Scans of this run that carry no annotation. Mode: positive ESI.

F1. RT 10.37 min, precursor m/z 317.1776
m/z:95.085 h:0.113
m/z:97.968 h:0.165
m/z:100.958 h:0.110
m/z:105.005 h:0.153
m/z:109.104 h:0.189
m/z:110.976 h:0.266
m/z:119.877 h:0.110
m/z:121.102 h:0.192
m/z:122.105 h:0.113
m/z:123.112 h:0.149
m/z:125.096 h:0.108
m/z:135.103 h:0.118
m/z:141.127 h:0.147
m/z:158.030 h:0.112
m/z:159.091 h:0.108
m/z:162.071 h:0.123
m/z:165.089 h:0.123
m/z:167.145 h:0.147
m/z:222.087 h:0.134
m/z:227.091 h:0.147
m/z:227.128 h:0.177
m/z:231.094 h:0.163
m/z:233.081 h:0.163
m/z:248.107 h:0.137
m/z:261.103 h:0.110
m/z:281.229 h:0.110
m/z:300.267 h:0.106
m/z:317.176 h:1.000

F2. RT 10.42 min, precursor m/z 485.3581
m/z:95.089 h:0.025
m/z:101.064 h:0.037
m/z:126.839 h:0.024
m/z:133.100 h:0.032
m/z:135.118 h:0.032
m/z:149.131 h:0.040
m/z:185.108 h:0.024
m/z:187.040 h:0.025
m/z:187.146 h:0.046
m/z:188.081 h:0.041
m/z:189.160 h:0.025
m/z:190.169 h:0.046
m/z:209.140 h:0.028
m/z:235.164 h:0.043
m/z:251.173 h:0.025
m/z:270.191 h:0.026
m/z:279.031 h:0.026
m/z:313.278 h:0.076
m/z:317.172 h:0.033
m/z:321.275 h:0.050
m/z:322.285 h:0.080
m/z:330.249 h:0.041
m/z:347.229 h:0.024
m/z:377.311 h:0.030
m/z:395.324 h:0.032
m/z:482.364 h:0.102
m/z:483.367 h:0.070
m/z:485.358 h:1.000

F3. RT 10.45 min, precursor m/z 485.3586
m/z:116.042 h:0.039
m/z:122.105 h:0.053
m/z:123.119 h:0.040
m/z:141.024 h:0.042
m/z:176.970 h:0.048
m/z:187.149 h:0.100
m/z:189.160 h:0.041
m/z:196.091 h:0.041
m/z:201.168 h:0.055
m/z:203.194 h:0.040
m/z:205.096 h:0.039
m/z:207.177 h:0.047
m/z:215.801 h:0.046
m/z:297.180 h:0.040
m/z:300.285 h:0.042
m/z:313.266 h:0.049
m/z:321.273 h:0.108
m/z:322.280 h:0.074
m/z:325.230 h:0.042
m/z:337.213 h:0.075
m/z:339.223 h:0.097
m/z:355.208 h:0.061
m/z:375.185 h:0.064
m/z:387.217 h:0.048
m/z:482.363 h:0.095
m/z:483.338 h:0.162
m/z:483.368 h:0.093
m/z:485.357 h:1.000

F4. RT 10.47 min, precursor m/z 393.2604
m/z:105.073 h:0.148
m/z:119.085 h:0.198
m/z:123.120 h:0.163
m/z:133.101 h:0.201
m/z:135.043 h:0.274
m/z:135.115 h:0.143
m/z:137.130 h:0.187
m/z:147.117 h:0.168
m/z:155.012 h:0.177
m/z:157.109 h:0.136
m/z:173.131 h:0.207
m/z:196.135 h:0.138
m/z:201.052 h:0.184
m/z:215.059 h:0.231
m/z:229.076 h:0.150
m/z:229.191 h:0.203
m/z:255.203 h:0.161
m/z:267.165 h:0.233
m/z:281.206 h:0.140
m/z:285.090 h:0.171
m/z:303.183 h:0.152
m/z:333.236 h:0.194
m/z:335.164 h:0.152
m/z:337.181 h:0.154
m/z:353.181 h:0.148
m/z:355.182 h:0.161
m/z:371.186 h:0.187
m/z:393.257 h:1.000

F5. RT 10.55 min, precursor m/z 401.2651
m/z:116.962 h:0.080
m/z:135.045 h:0.157
m/z:136.043 h:0.102
m/z:137.133 h:0.099
m/z:148.077 h:0.081
m/z:151.077 h:0.145
m/z:161.057 h:0.086
m/z:161.130 h:0.098
m/z:172.991 h:0.103
m/z:174.998 h:0.086
m/z:175.114 h:0.117
m/z:177.090 h:0.089
m/z:201.026 h:0.102
m/z:217.060 h:0.105
m/z:243.179 h:0.074
m/z:244.173 h:0.082
m/z:259.089 h:0.119
m/z:284.179 h:0.074
m/z:317.186 h:0.102
m/z:321.229 h:0.114
m/z:337.203 h:0.129
m/z:339.215 h:0.126
m/z:340.177 h:0.094
m/z:341.240 h:0.206
m/z:355.338 h:0.075
m/z:356.221 h:0.073
m/z:399.317 h:0.077
m/z:401.265 h:1.000

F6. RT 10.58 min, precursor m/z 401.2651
m/z:107.073 h:0.077
m/z:109.063 h:0.121
m/z:135.043 h:0.137
m/z:143.021 h:0.077
m/z:151.077 h:0.098
m/z:159.117 h:0.081
m/z:170.989 h:0.108
m/z:175.007 h:0.077
m/z:191.001 h:0.123
m/z:201.156 h:0.077
m/z:202.111 h:0.080
m/z:214.012 h:0.082
m/z:218.053 h:0.076
m/z:222.085 h:0.077
m/z:241.048 h:0.093
m/z:278.203 h:0.085
m/z:288.197 h:0.079
m/z:293.182 h:0.102
m/z:295.215 h:0.120
m/z:307.983 h:0.079
m/z:317.180 h:0.078
m/z:337.202 h:0.077
m/z:339.221 h:0.161
m/z:340.197 h:0.108
m/z:341.237 h:0.132
m/z:351.951 h:0.100
m/z:399.249 h:0.093
m/z:401.262 h:1.000

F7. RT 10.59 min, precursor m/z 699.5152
m/z:321.239 h:0.638
m/z:322.242 h:0.142
m/z:323.244 h:0.020
m/z:401.264 h:1.000
m/z:402.267 h:0.309
m/z:403.271 h:0.066
m/z:405.295 h:0.045

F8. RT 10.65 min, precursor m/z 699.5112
m/z:125.021 h:0.024
m/z:321.239 h:0.335
m/z:322.243 h:0.052
m/z:401.265 h:1.000
m/z:402.268 h:0.251
m/z:403.271 h:0.034

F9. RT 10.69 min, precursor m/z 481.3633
m/z:109.103 h:0.046
m/z:119.083 h:0.075
m/z:122.103 h:0.051
m/z:125.059 h:0.048
m/z:151.076 h:0.059
m/z:165.089 h:0.122
m/z:181.089 h:0.047
m/z:192.120 h:0.045
m/z:196.942 h:0.048
m/z:201.156 h:0.078
m/z:213.038 h:0.046
m/z:215.067 h:0.062
m/z:221.125 h:0.048
m/z:235.148 h:0.048
m/z:238.063 h:0.046
m/z:269.145 h:0.062
m/z:321.200 h:0.067
m/z:322.205 h:0.053
m/z:355.220 h:0.088
m/z:371.181 h:0.046
m/z:372.202 h:0.048
m/z:375.222 h:0.053
m/z:377.222 h:0.053
m/z:395.247 h:0.067
m/z:397.303 h:0.052
m/z:451.371 h:0.072
m/z:464.270 h:0.057
m/z:481.363 h:1.000

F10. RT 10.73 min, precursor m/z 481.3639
m/z:135.113 h:0.048
m/z:144.089 h:0.050
m/z:161.135 h:0.073
m/z:165.092 h:0.086
m/z:166.094 h:0.050
m/z:175.102 h:0.047
m/z:179.069 h:0.075
m/z:183.047 h:0.067
m/z:186.776 h:0.048
m/z:191.104 h:0.074
m/z:193.156 h:0.049
m/z:245.228 h:0.068
m/z:266.138 h:0.056
m/z:279.184 h:0.048
m/z:299.243 h:0.047
m/z:321.211 h:0.078
m/z:321.283 h:0.069
m/z:323.251 h:0.064
m/z:337.198 h:0.048
m/z:339.218 h:0.057
m/z:383.296 h:0.059
m/z:384.286 h:0.073
m/z:404.220 h:0.046
m/z:451.344 h:0.064
m/z:464.359 h:0.054
m/z:479.307 h:0.114
m/z:479.352 h:0.096
m/z:481.362 h:1.000

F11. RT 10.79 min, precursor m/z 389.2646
m/z:109.104 h:0.092
m/z:127.018 h:0.093
m/z:133.033 h:0.134
m/z:133.100 h:0.077
m/z:135.048 h:0.076
m/z:135.112 h:0.077
m/z:137.062 h:0.081
m/z:150.092 h:0.081
m/z:151.075 h:0.116
m/z:155.013 h:0.084
m/z:164.153 h:0.078
m/z:178.113 h:0.091
m/z:192.145 h:0.082
m/z:193.843 h:0.074
m/z:195.011 h:0.071
m/z:198.147 h:0.085
m/z:199.146 h:0.071
m/z:226.187 h:0.084
m/z:267.162 h:0.106
m/z:281.180 h:0.156
m/z:299.191 h:0.104
m/z:299.985 h:0.084
m/z:316.295 h:0.074
m/z:317.202 h:0.082
m/z:343.194 h:0.098
m/z:353.188 h:0.089
m/z:358.218 h:0.072
m/z:389.264 h:1.000

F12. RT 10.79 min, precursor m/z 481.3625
m/z:107.052 h:0.052
m/z:123.120 h:0.047
m/z:137.134 h:0.077
m/z:161.105 h:0.049
m/z:165.091 h:0.078
m/z:173.128 h:0.054
m/z:191.106 h:0.078
m/z:203.149 h:0.050
m/z:221.228 h:0.050
m/z:225.225 h:0.052
m/z:241.067 h:0.050
m/z:248.163 h:0.049
m/z:269.223 h:0.058
m/z:271.188 h:0.052
m/z:309.147 h:0.068
m/z:324.144 h:0.054
m/z:329.243 h:0.064
m/z:337.204 h:0.061
m/z:345.237 h:0.061
m/z:355.205 h:0.120
m/z:395.286 h:0.062
m/z:395.329 h:0.055
m/z:397.309 h:0.105
m/z:398.305 h:0.079
m/z:451.353 h:0.074
m/z:479.300 h:0.055
m/z:479.348 h:0.389
m/z:481.362 h:1.000

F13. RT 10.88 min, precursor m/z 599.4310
m/z:180.102 h:0.022
m/z:283.257 h:0.028
m/z:299.254 h:0.035
m/z:303.215 h:0.030
m/z:319.193 h:0.785
m/z:320.194 h:0.177
m/z:321.199 h:0.033
m/z:321.228 h:0.029
m/z:337.202 h:1.000
m/z:338.207 h:0.225
m/z:339.205 h:0.056
m/z:355.215 h:0.108
m/z:596.291 h:0.021

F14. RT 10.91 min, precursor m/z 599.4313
m/z:180.103 h:0.022
m/z:253.249 h:0.024
m/z:263.239 h:0.020
m/z:299.256 h:0.032
m/z:303.211 h:0.029
m/z:319.193 h:0.740
m/z:320.195 h:0.168
m/z:321.225 h:0.033
m/z:337.203 h:1.000
m/z:338.205 h:0.219
m/z:339.206 h:0.035
m/z:355.212 h:0.079

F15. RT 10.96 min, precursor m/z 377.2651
m/z:95.050 h:0.216
m/z:113.059 h:0.203
m/z:125.022 h:0.210
m/z:131.002 h:0.320
m/z:143.109 h:0.191
m/z:149.131 h:0.193
m/z:156.978 h:0.275
m/z:157.019 h:0.228
m/z:167.009 h:0.187
m/z:167.038 h:0.246
m/z:169.007 h:0.187
m/z:170.992 h:0.275
m/z:179.035 h:0.218
m/z:185.006 h:0.194
m/z:186.010 h:0.198
m/z:189.008 h:0.223
m/z:193.051 h:0.291
m/z:199.019 h:0.248
m/z:247.244 h:0.250
m/z:281.100 h:0.324
m/z:295.261 h:0.273
m/z:333.143 h:0.313
m/z:335.164 h:0.381
m/z:336.157 h:0.334
m/z:337.163 h:0.266
m/z:338.278 h:0.194
m/z:361.331 h:0.210
m/z:377.263 h:1.000

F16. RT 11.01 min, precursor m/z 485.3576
m/z:107.027 h:0.014
m/z:121.107 h:0.012
m/z:147.112 h:0.020
m/z:165.088 h:0.020
m/z:179.113 h:0.013
m/z:187.035 h:0.028
m/z:189.122 h:0.013
m/z:208.094 h:0.012
m/z:226.178 h:0.012
m/z:236.090 h:0.012
m/z:267.090 h:0.013
m/z:278.180 h:0.012
m/z:279.104 h:0.012
m/z:286.012 h:0.013
m/z:319.263 h:0.012
m/z:321.281 h:0.026
m/z:333.839 h:0.012
m/z:337.200 h:0.020
m/z:355.214 h:0.020
m/z:358.282 h:0.012
m/z:365.155 h:0.013
m/z:406.051 h:0.013
m/z:437.189 h:0.012
m/z:465.334 h:0.019
m/z:468.348 h:0.012
m/z:482.359 h:0.015
m/z:483.377 h:0.241
m/z:485.358 h:1.000

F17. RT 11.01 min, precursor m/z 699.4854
m/z:319.193 h:0.078
m/z:321.239 h:0.290
m/z:322.240 h:0.054
m/z:337.203 h:0.105
m/z:359.223 h:0.162
m/z:360.227 h:0.024
m/z:377.236 h:0.056
m/z:378.234 h:0.036
m/z:381.294 h:0.029
m/z:382.298 h:0.025
m/z:401.231 h:0.094
m/z:402.235 h:0.029
m/z:403.280 h:1.000
m/z:404.284 h:0.165
m/z:405.285 h:0.029
m/z:419.244 h:0.062

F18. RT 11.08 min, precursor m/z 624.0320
m/z:393.968 h:0.024
m/z:415.971 h:0.020
m/z:455.985 h:0.024
m/z:475.992 h:0.033
m/z:477.989 h:0.045
m/z:540.004 h:0.144
m/z:558.013 h:0.048
m/z:622.028 h:1.000
m/z:624.032 h:0.027

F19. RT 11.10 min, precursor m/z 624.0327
m/z:393.968 h:0.038
m/z:413.975 h:0.021
m/z:415.969 h:0.027
m/z:455.988 h:0.031
m/z:475.992 h:0.034
m/z:477.987 h:0.056
m/z:540.004 h:0.146
m/z:558.017 h:0.052
m/z:622.029 h:1.000
m/z:624.032 h:0.026

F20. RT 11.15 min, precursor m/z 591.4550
m/z:180.100 h:0.191
m/z:189.168 h:0.187
m/z:234.146 h:0.147
m/z:249.144 h:0.191
m/z:277.214 h:0.392
m/z:293.178 h:0.151
m/z:313.253 h:0.145
m/z:319.193 h:0.274
m/z:321.236 h:0.419
m/z:323.131 h:0.215
m/z:334.163 h:0.159
m/z:335.165 h:0.149
m/z:335.262 h:0.183
m/z:337.197 h:0.219
m/z:338.210 h:0.284
m/z:345.185 h:0.260
m/z:355.219 h:0.215
m/z:367.240 h:0.603
m/z:387.321 h:0.179
m/z:470.268 h:0.246
m/z:475.394 h:0.147
m/z:505.225 h:0.185
m/z:533.254 h:0.149
m/z:534.252 h:0.197
m/z:557.372 h:0.179
m/z:589.400 h:0.455
m/z:589.422 h:0.237
m/z:591.458 h:1.000

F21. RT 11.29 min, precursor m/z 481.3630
m/z:97.082 h:0.053
m/z:125.097 h:0.057
m/z:152.053 h:0.062
m/z:155.982 h:0.053
m/z:165.134 h:0.051
m/z:181.145 h:0.054
m/z:184.953 h:0.064
m/z:187.074 h:0.054
m/z:192.112 h:0.053
m/z:209.034 h:0.055
m/z:212.098 h:0.051
m/z:215.056 h:0.075
m/z:215.140 h:0.066
m/z:233.132 h:0.060
m/z:250.158 h:0.054
m/z:267.051 h:0.053
m/z:302.188 h:0.063
m/z:328.032 h:0.060
m/z:335.219 h:0.064
m/z:337.204 h:0.054
m/z:341.197 h:0.055
m/z:354.191 h:0.052
m/z:354.244 h:0.053
m/z:393.240 h:0.053
m/z:397.338 h:0.055
m/z:477.032 h:0.057
m/z:479.350 h:0.091
m/z:481.362 h:1.000

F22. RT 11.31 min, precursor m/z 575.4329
m/z:95.085 h:0.150
m/z:163.150 h:0.229
m/z:166.089 h:0.178
m/z:205.117 h:0.146
m/z:217.200 h:0.161
m/z:229.136 h:0.225
m/z:232.125 h:0.167
m/z:243.214 h:0.146
m/z:259.133 h:0.156
m/z:313.207 h:0.315
m/z:317.179 h:0.253
m/z:319.193 h:1.000
m/z:320.194 h:0.208
m/z:327.103 h:0.148
m/z:331.180 h:0.212
m/z:335.185 h:0.268
m/z:335.248 h:0.195
m/z:337.204 h:0.923
m/z:338.207 h:0.345
m/z:339.212 h:0.182
m/z:340.200 h:0.148
m/z:380.126 h:0.148
m/z:407.251 h:0.161
m/z:431.251 h:0.210
m/z:486.344 h:0.171
m/z:535.259 h:0.173
m/z:559.357 h:0.165
m/z:573.406 h:0.388

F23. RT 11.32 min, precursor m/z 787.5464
m/z:184.072 h:0.047
m/z:288.207 h:0.027
m/z:319.188 h:0.031
m/z:331.220 h:0.035
m/z:333.167 h:0.028
m/z:334.240 h:0.028
m/z:335.248 h:0.032
m/z:349.235 h:0.049
m/z:374.111 h:0.028
m/z:379.272 h:0.029
m/z:383.284 h:0.037
m/z:395.251 h:0.056
m/z:396.246 h:0.039
m/z:401.753 h:0.028
m/z:403.277 h:0.153
m/z:404.293 h:0.083
m/z:405.263 h:0.044
m/z:405.297 h:0.040
m/z:406.303 h:0.028
m/z:407.309 h:0.031
m/z:413.220 h:0.034
m/z:485.355 h:0.047
m/z:486.354 h:0.033
m/z:529.314 h:0.028
m/z:547.327 h:0.082
m/z:647.887 h:0.029
m/z:659.918 h:0.029
m/z:787.546 h:1.000

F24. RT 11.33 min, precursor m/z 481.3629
m/z:109.986 h:0.056
m/z:149.091 h:0.049
m/z:149.145 h:0.057
m/z:163.142 h:0.052
m/z:167.073 h:0.050
m/z:184.017 h:0.087
m/z:184.950 h:0.060
m/z:187.152 h:0.071
m/z:188.116 h:0.054
m/z:198.130 h:0.053
m/z:204.077 h:0.057
m/z:205.163 h:0.066
m/z:225.086 h:0.103
m/z:231.201 h:0.051
m/z:299.244 h:0.051
m/z:313.258 h:0.057
m/z:319.926 h:0.054
m/z:321.282 h:0.083
m/z:332.749 h:0.053
m/z:339.224 h:0.052
m/z:393.094 h:0.050
m/z:395.293 h:0.080
m/z:397.298 h:0.064
m/z:451.347 h:0.065
m/z:464.364 h:0.059
m/z:479.310 h:0.066
m/z:479.352 h:0.082
m/z:481.365 h:1.000

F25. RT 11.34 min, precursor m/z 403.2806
m/z:97.029 h:0.022
m/z:109.066 h:0.070
m/z:109.100 h:0.024
m/z:121.066 h:0.024
m/z:137.060 h:1.000
m/z:138.062 h:0.102
m/z:149.096 h:0.047
m/z:151.073 h:0.049
m/z:162.068 h:0.022
m/z:163.075 h:0.076
m/z:164.075 h:0.026
m/z:165.089 h:0.039
m/z:177.091 h:0.291
m/z:178.095 h:0.050
m/z:191.106 h:0.205
m/z:192.110 h:0.024
m/z:195.136 h:0.023
m/z:319.192 h:0.026
m/z:333.243 h:0.024
m/z:337.203 h:0.053
m/z:401.260 h:0.021
m/z:403.279 h:0.146

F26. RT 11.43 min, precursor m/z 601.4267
m/z:119.086 h:0.084
m/z:137.095 h:0.049
m/z:143.085 h:0.048
m/z:145.100 h:0.051
m/z:147.081 h:0.052
m/z:151.075 h:0.063
m/z:165.090 h:0.159
m/z:166.091 h:0.047
m/z:181.121 h:0.077
m/z:197.129 h:0.060
m/z:203.142 h:0.078
m/z:221.151 h:0.354
m/z:222.154 h:0.062
m/z:286.196 h:0.058
m/z:319.194 h:0.125
m/z:321.208 h:0.688
m/z:322.213 h:0.086
m/z:325.214 h:0.050
m/z:326.218 h:0.058
m/z:337.203 h:0.185
m/z:339.218 h:1.000
m/z:340.226 h:0.172
m/z:352.237 h:0.075
m/z:357.229 h:0.208
m/z:440.294 h:0.106
m/z:599.364 h:0.053
m/z:599.419 h:0.097
m/z:601.424 h:0.068

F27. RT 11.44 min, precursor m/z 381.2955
m/z:131.000 h:0.296
m/z:132.997 h:0.199
m/z:140.986 h:0.203
m/z:142.999 h:0.199
m/z:153.994 h:0.213
m/z:156.980 h:0.637
m/z:165.019 h:0.257
m/z:167.035 h:0.375
m/z:169.016 h:0.252
m/z:170.994 h:1.000
m/z:172.990 h:0.276
m/z:174.987 h:0.352
m/z:176.988 h:0.194
m/z:179.016 h:0.190
m/z:181.052 h:0.304
m/z:183.052 h:0.206
m/z:184.983 h:0.551
m/z:185.011 h:0.932
m/z:186.014 h:0.207
m/z:186.976 h:0.221
m/z:187.004 h:0.437
m/z:189.004 h:0.663
m/z:199.024 h:0.838
m/z:201.021 h:0.446
m/z:213.016 h:0.191
m/z:213.039 h:0.248
m/z:223.096 h:0.202
m/z:381.296 h:0.382

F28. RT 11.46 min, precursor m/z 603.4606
m/z:133.103 h:0.022
m/z:137.095 h:0.021
m/z:145.101 h:0.030
m/z:151.073 h:0.021
m/z:165.092 h:0.040
m/z:221.151 h:0.095
m/z:287.192 h:0.022
m/z:300.199 h:0.020
m/z:305.233 h:0.020
m/z:319.194 h:0.029
m/z:321.208 h:0.706
m/z:322.210 h:0.157
m/z:323.206 h:0.023
m/z:325.208 h:0.037
m/z:337.206 h:0.028
m/z:339.218 h:1.000
m/z:340.221 h:0.242
m/z:341.221 h:0.024
m/z:357.228 h:0.193
m/z:358.232 h:0.036
m/z:583.409 h:0.027
m/z:601.414 h:0.023

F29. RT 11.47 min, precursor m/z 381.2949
m/z:130.998 h:0.224
m/z:140.993 h:0.148
m/z:142.996 h:0.244
m/z:144.994 h:0.149
m/z:152.993 h:0.172
m/z:153.019 h:0.352
m/z:156.977 h:0.154
m/z:165.019 h:0.150
m/z:170.994 h:0.467
m/z:172.990 h:0.296
m/z:174.988 h:0.376
m/z:181.049 h:0.284
m/z:184.985 h:0.176
m/z:185.010 h:1.000
m/z:186.982 h:0.179
m/z:187.005 h:0.468
m/z:189.004 h:0.232
m/z:197.066 h:0.156
m/z:199.000 h:0.291
m/z:199.026 h:0.319
m/z:203.021 h:0.180
m/z:207.066 h:0.186
m/z:209.080 h:0.184
m/z:213.038 h:0.162
m/z:335.151 h:0.165
m/z:339.179 h:0.262
m/z:379.280 h:0.166
m/z:381.294 h:0.198

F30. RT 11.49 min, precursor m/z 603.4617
m/z:157.101 h:0.024
m/z:165.090 h:0.052
m/z:171.119 h:0.029
m/z:203.141 h:0.030
m/z:221.152 h:0.047
m/z:321.207 h:0.717
m/z:322.211 h:0.124
m/z:323.214 h:0.028
m/z:325.214 h:0.026
m/z:337.202 h:0.045
m/z:339.219 h:1.000
m/z:340.221 h:0.176
m/z:341.221 h:0.030
m/z:357.227 h:0.211
m/z:358.231 h:0.035
m/z:601.432 h:0.021

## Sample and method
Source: Homo sapiens
Mass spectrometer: maXis
Study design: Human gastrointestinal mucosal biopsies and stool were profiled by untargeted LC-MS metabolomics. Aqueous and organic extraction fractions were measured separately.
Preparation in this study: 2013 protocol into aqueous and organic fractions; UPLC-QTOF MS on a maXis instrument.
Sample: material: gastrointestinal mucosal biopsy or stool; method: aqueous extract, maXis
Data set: Human dataset
